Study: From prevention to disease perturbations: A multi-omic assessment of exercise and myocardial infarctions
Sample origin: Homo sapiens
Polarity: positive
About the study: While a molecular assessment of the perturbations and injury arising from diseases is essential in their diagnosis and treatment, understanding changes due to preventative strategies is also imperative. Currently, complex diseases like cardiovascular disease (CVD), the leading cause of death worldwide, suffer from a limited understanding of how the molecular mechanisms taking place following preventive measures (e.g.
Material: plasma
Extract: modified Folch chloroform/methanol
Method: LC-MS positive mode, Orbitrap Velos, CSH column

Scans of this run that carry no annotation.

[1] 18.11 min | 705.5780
> 30 % | 184.022
5–30 % | 686.525 184.970
≤ 5 % | 687.533 186.016

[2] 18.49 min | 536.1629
> 30 % | 415.037 299.062 281.051 149.045
5–30 % | 359.029 344.976 341.018 326.966 223.064 221.084 147.066
≤ 5 % | 503.107 355.070 167.055

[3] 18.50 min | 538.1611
> 30 % | 417.034 301.059 299.061 283.048 282.051 281.051 149.045 147.065
5–30 % | 416.036 415.035 346.974 343.015 328.963 300.062 223.066 221.084 151.041 149.062

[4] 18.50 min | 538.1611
> 30 % | 521.131 505.093
5–30 % | 520.390 504.242 283.015 282.035 281.058
≤ 5 % | 519.602 301.009 299.011

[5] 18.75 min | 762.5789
> 30 % | 186.034 185.048 184.037
5–30 % | 187.018

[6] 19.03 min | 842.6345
> 30 % | 659.500 184.073 146.982
5–30 % | 783.493 637.519
≤ 5 % | 513.240

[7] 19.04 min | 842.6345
> 30 % | 783.532
5–30 % | 784.607 659.513

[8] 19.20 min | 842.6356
> 30 % | 184.073
5–30 % | 659.500 405.346 241.066 152.126 146.981
≤ 5 % | 820.332 793.707 783.517 765.148 325.729 148.806 122.981 96.877

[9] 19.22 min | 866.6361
> 30 % | 808.580 806.555
5–30 % | 807.557 610.388 528.416 502.413 478.341
≤ 5 % | 832.620 683.510 601.524 584.307 504.430

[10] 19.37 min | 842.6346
> 30 % | 784.620 783.577
5–30 % | 782.578
≤ 5 % | 807.710 785.334 659.561 184.165

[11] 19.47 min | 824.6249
> 30 % | 766.628 765.531 184.043
5–30 % | 764.574 641.555
≤ 5 % | 806.603 794.896 700.686 659.992 462.432 198.053 185.220

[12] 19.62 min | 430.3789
> 30 % | 205.126 165.067 164.084
5–30 % | 412.353 411.353 402.408 401.348 387.315 219.121 166.070 163.136
≤ 5 % | 233.157 206.207 191.083 177.160 175.090 149.085 136.083

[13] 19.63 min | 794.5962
> 30 % | 735.493 183.985
5–30 % | 611.480 527.326 186.002 184.990
≤ 5 % | 734.709 613.539 528.360 526.375

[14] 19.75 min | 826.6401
> 30 % | 767.487 184.063
5–30 % | 808.519 794.692 790.564 768.600 643.590 464.330 462.485
≤ 5 % | 797.501 796.134 791.602 782.642 765.649 764.686 742.418 589.644 185.190

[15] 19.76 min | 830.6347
> 30 % | 647.560 647.435 184.073
5–30 % | 771.553 646.552 445.268 185.076 146.982
≤ 5 % | 666.861 625.510 607.574 537.308 464.359 429.861 256.313 125.000 104.107

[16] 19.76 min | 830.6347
> 30 % | 771.579
5–30 % | 772.692 770.670 647.507
≤ 5 % | 794.636 790.652 707.563 504.375 184.040

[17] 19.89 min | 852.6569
> 30 % | 852.658 834.775 794.716 793.550
5–30 % | 835.601 833.632 832.642 817.700 816.664 792.810 791.828 773.708 711.617 669.556 490.382 478.404 464.448 184.178

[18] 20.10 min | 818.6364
> 30 % | 760.596 184.059
5–30 % | 759.554 758.601
≤ 5 % | 800.686 689.566

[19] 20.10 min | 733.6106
> 30 % | 184.066
5–30 % | 715.578 714.572 185.024
≤ 5 % | 186.029

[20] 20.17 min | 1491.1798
> 30 % | 943.630 760.602 731.622
5–30 % | 944.615 774.594 761.568
≤ 5 % | 745.584 732.594 730.999 713.583

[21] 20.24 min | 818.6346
> 30 % | 760.664
5–30 % | 760.031 184.064

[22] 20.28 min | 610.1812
> 30 % | 355.070 281.051 221.084
5–30 % | 415.037 400.985 326.966 299.062 285.010 266.999 239.095 149.045 147.066
≤ 5 % | 418.996 344.977 341.018 225.043

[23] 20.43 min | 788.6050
> 30 % | 184.031
5–30 % | 186.017 185.028

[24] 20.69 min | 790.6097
> 30 % | 186.078 185.077 184.073
5–30 % | 187.081
≤ 5 % | 125.000

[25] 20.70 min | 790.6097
> 30 % | 186.032 185.032 184.010
5–30 % | 187.028

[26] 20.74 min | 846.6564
> 30 % | 808.543 184.016
5–30 % | 809.538 788.548 787.494 663.551
≤ 5 % | 828.585 562.459 502.283

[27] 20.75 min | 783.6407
> 30 % | 724.535 183.975
5–30 % | 765.657 185.103
≤ 5 % | 659.589 600.574

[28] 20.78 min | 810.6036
> 30 % | 751.472 750.511 184.072
5–30 % | 749.721 627.460 626.507
≤ 5 % | 792.628 625.501

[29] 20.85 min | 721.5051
> 30 % | 663.527 184.043
5–30 % | 704.824 607.427 598.505 597.620 596.753 280.324 185.117
≤ 5 % | 705.479 665.348 661.774 579.212 575.788 459.260 452.372 378.262 281.301

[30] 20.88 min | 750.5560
> 30 % | 184.073
5–30 % | 626.521 390.276 361.276 186.078 185.077
≤ 5 % | 706.761 659.565 638.970 616.545 521.364 445.799 440.189 420.978 267.937 136.044 119.086

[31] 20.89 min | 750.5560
> 30 % | 390.264 184.086
5–30 % | 732.606 663.443 626.560 625.545 392.273 361.314 185.128
≤ 5 % | 664.414 609.666 364.241 359.347

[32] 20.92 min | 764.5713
> 30 % | 746.673 404.284 378.290
5–30 % | 755.915 663.560 623.717 387.293 361.326 184.149
≤ 5 % | 665.723 639.687 607.740 510.392 480.152 459.301 385.400 343.224 185.089

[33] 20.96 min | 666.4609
> 30 % | 554.338 553.335 498.275 497.272 496.269
5–30 % | 610.400 552.332 442.212 441.209 440.206
≤ 5 % | 666.459 609.397 383.126

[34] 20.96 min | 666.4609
> 30 % | 610.408 609.542
5–30 % | 554.311 553.347
≤ 5 % | 608.580

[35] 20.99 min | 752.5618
> 30 % | 611.529 391.348 390.265
5–30 % | 734.653 733.548 664.324 627.563 392.326 363.336 184.086
≤ 5 % | 725.440 721.842 708.540 665.536 389.445 364.310 361.305

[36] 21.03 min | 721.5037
> 30 % | 663.536 184.135
5–30 % | 646.401 619.383 480.373 186.133 185.116
≤ 5 % | 597.544 420.287

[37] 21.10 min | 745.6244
> 30 % | 604.500 184.027
5–30 % | 727.557 603.561
≤ 5 % | 504.307 184.991

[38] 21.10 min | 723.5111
> 30 % | 185.077 184.073
5–30 % | 186.078
≤ 5 % | 551.315 125.000

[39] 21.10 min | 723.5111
> 30 % | 184.061
5–30 % | 706.559 705.515 664.493 663.490 625.550 186.042 185.118
≤ 5 % | 599.653 598.870 483.356

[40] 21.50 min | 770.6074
> 30 % | 629.567 184.014
5–30 % | 502.340
≤ 5 % | 508.382

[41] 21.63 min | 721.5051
> 30 % | 721.508 597.458 184.017
5–30 % | 704.688 702.992 687.080 663.545 661.607 575.578 464.302 185.001
≤ 5 % | 686.463 685.419 594.680 580.722 546.564 483.538 469.365

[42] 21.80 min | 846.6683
> 30 % | 788.672
5–30 % | 787.750 786.671 184.081

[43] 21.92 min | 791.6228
> 30 % | 185.077 184.073
5–30 % | 186.077
≤ 5 % | 187.081 125.000

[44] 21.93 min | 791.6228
> 30 % | 185.088 184.043
5–30 % | 762.031 186.049
≤ 5 % | 732.735 667.674 187.085

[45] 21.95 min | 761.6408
> 30 % | 184.023
5–30 % | 742.629 184.967
≤ 5 % | 743.640

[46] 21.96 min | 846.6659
> 30 % | 788.602 787.578
5–30 % | 816.266 786.536 663.659 184.056
≤ 5 % | 829.398 641.773 631.869 517.378

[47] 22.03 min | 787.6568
> 30 % | 184.067
5–30 % | 769.628 186.095 185.053

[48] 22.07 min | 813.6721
> 30 % | 184.067
5–30 % | 795.722 186.082 185.058
≤ 5 % | 794.731

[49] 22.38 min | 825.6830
> 30 % | 183.988
5–30 % | 807.672 766.550 765.572
≤ 5 % | 796.310 795.427 642.558 184.997

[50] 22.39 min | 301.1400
> 30 % | 245.153
5–30 % | 284.056 282.029 273.306 272.315 269.201 240.843 240.128 233.030 224.827 215.178 213.207 188.936 184.239 170.962 109.128
≤ 5 % | 259.961 133.099

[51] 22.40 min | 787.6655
> 30 % | 184.024
5–30 % | 769.733 663.609 185.071
≤ 5 % | 641.682

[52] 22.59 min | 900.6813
> 30 % | 184.064
5–30 % | 841.616 840.644 590.505
≤ 5 % | 882.754 881.577 839.665 717.637

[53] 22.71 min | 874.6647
> 30 % | 815.525 814.609 184.016
5–30 % | 813.862 526.311
≤ 5 % | 690.559 588.412

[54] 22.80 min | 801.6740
> 30 % | 184.027
5–30 % | 783.720 185.025
≤ 5 % | 186.064

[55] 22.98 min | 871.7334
> 30 % | 812.668 688.583
5–30 % | 853.781 835.880 813.781 633.593
≤ 5 % | 852.896 836.693 826.651 825.676 824.208

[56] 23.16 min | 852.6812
> 30 % | 793.653 792.686 184.032
5–30 % | 852.685
≤ 5 % | 835.786 669.661 668.628 564.530

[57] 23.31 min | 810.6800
> 30 % | 627.586 184.073
5–30 % | 751.580 626.583 185.077 146.982
≤ 5 % | 810.672 750.573 278.286 125.000

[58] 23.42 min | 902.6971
> 30 % | 184.040
5–30 % | 843.605 842.652 592.455
≤ 5 % | 884.755 844.579 842.021 719.614 554.394

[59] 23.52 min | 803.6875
> 30 % | 184.157
5–30 % | 785.746 784.811 184.994
≤ 5 % | 786.698 783.938 185.987

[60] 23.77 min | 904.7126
> 30 % | 844.638 184.027
5–30 % | 845.651 843.648 618.462 592.474
≤ 5 % | 887.635 886.665 846.768 721.630 720.630

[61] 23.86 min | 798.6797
> 30 % | 184.073
5–30 % | 185.077
≤ 5 % | 747.513 615.630 265.271 264.268 125.000

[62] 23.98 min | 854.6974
> 30 % | 795.527 794.593 184.031
5–30 % | 837.675 671.551 670.542 633.368

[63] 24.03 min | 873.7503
> 30 % | 184.073
5–30 % | 796.592 779.605 778.605 690.548 672.537 655.616 654.618 635.388 633.383 599.433 185.077 104.106
≤ 5 % | 734.836 715.574 643.403 385.275 160.020

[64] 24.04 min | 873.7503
> 30 % | 855.658 855.057 838.692 837.723 814.669 690.456 635.431
5–30 % | 856.409 844.776 839.579 815.566 814.032 796.720 782.488 688.674 634.414 599.459 184.035

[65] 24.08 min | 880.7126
> 30 % | 184.056
5–30 % | 820.561 696.601 592.502
≤ 5 % | 862.749 821.670 697.670

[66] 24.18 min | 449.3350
> 30 % | 410.331 351.380 350.378 150.027 149.023
5–30 % | 410.831 307.057 289.045 288.044 286.193 232.982 231.982 227.748 184.073 151.030 137.148 127.052 104.138

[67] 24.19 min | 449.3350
> 30 % | 431.361 419.484 308.250 291.110 290.148 289.175 142.107 141.074 85.085
5–30 % | 440.302 430.222 428.527 393.175 389.286 309.316 307.340 292.992 143.179

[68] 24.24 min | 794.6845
> 30 % | 265.272 264.268 184.073
5–30 % | 283.282 282.279 266.275 253.272 252.268
≤ 5 % | 618.646 617.644 616.635 185.077

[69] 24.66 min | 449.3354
> 30 % | 431.233 309.152 291.182 290.134 289.233 142.104 141.074
5–30 % | 440.314 432.212 393.161 389.011 350.380 308.167 150.062 149.150 143.151 100.114 99.120

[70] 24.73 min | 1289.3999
> 30 % | 1273.156 1272.110 1258.803 1254.809 1232.038 1230.985 1205.614
5–30 % | 1260.807 1254.150 1248.592 1236.927 1232.878 1221.724 1212.174 1173.996 1164.678 1137.049 954.753

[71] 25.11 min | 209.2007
> 30 % | 191.007 166.971 149.017
5–30 % | 182.208
≤ 5 % | 153.147

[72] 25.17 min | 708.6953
> 30 % | 690.626 650.617 632.722
5–30 % | 691.585 689.871 673.677 663.565 652.435 411.401
≤ 5 % | 661.347 648.793 648.077 630.708 610.610 581.467 580.401 369.384 341.298

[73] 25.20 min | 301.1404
> 30 % | 283.286 244.984
5–30 % | 282.286 260.004 259.063 257.136 243.210 241.075 224.161 217.270 215.243 187.133 175.182 171.065 159.920 157.198 145.016 117.134

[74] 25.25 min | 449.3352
> 30 % | 431.259 308.319 291.090 290.139 289.181 141.094 99.122
5–30 % | 440.092 432.271 392.995 391.434 389.075 309.304 307.109 291.994 149.028
≤ 5 % | 301.075 293.071
